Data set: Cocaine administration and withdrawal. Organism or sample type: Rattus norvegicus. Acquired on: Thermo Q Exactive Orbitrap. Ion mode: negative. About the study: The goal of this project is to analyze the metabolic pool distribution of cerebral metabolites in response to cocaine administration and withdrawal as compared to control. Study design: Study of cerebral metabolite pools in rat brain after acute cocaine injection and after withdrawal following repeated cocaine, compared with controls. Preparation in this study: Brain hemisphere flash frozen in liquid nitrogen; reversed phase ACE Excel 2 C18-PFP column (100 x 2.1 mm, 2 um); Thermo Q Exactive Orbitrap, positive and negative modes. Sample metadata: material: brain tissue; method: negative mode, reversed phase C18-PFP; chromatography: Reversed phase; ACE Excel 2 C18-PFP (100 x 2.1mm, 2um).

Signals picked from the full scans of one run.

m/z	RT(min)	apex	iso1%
568.2	1.56	1.1e4	-
851.1	1.56	8.7e3	-
997.0	1.56	6.3e3	38
372.2	1.57	2.6e4	19
663.9	1.57	2.4e4	38
753.0	1.57	1.6e4	45
393.0	1.57	1.6e4	21
810.0	1.57	8.1e3	-
668.0	1.57	9.5e3	-
243.1	1.57	7.5e3	-
284.1	1.58	2.8e4	12
259.2	1.58	2.2e4	17
945.9	1.58	1.6e4	34
934.9	1.58	1.4e4	-
662.9	1.58	1.2e4	-
126.1	1.58	1.2e4	-
871.1	1.58	7.6e3	37
343.1	1.58	6.6e3	-
977.8	1.59	2.6e4	50
769.0	1.59	1.8e4	30
824.9	1.59	1.1e4	37
895.9	1.59	1.1e4	-
650.2	1.59	9.7e3	67
870.1	1.59	6.5e3	-
150.0	1.59	6.0e3	-
330.1	1.60	1.5e4	-
316.1	1.60	1.4e4	-
587.2	1.60	9.6e3	-
315.1	1.60	6.9e3	-
288.1	1.60	6.6e3	-
383.2	1.60	1.8e4	-
393.1	1.61	2.0e4	-
435.1	1.61	1.2e4	-
256.2	1.61	8.3e3	-
217.1	1.61	7.7e3	-
341.1	1.61	7.6e3	31
231.1	1.61	6.4e3	-
419.2	1.62	1.5e4	-
436.2	1.62	9.3e3	-
452.1	1.62	9.2e3	-
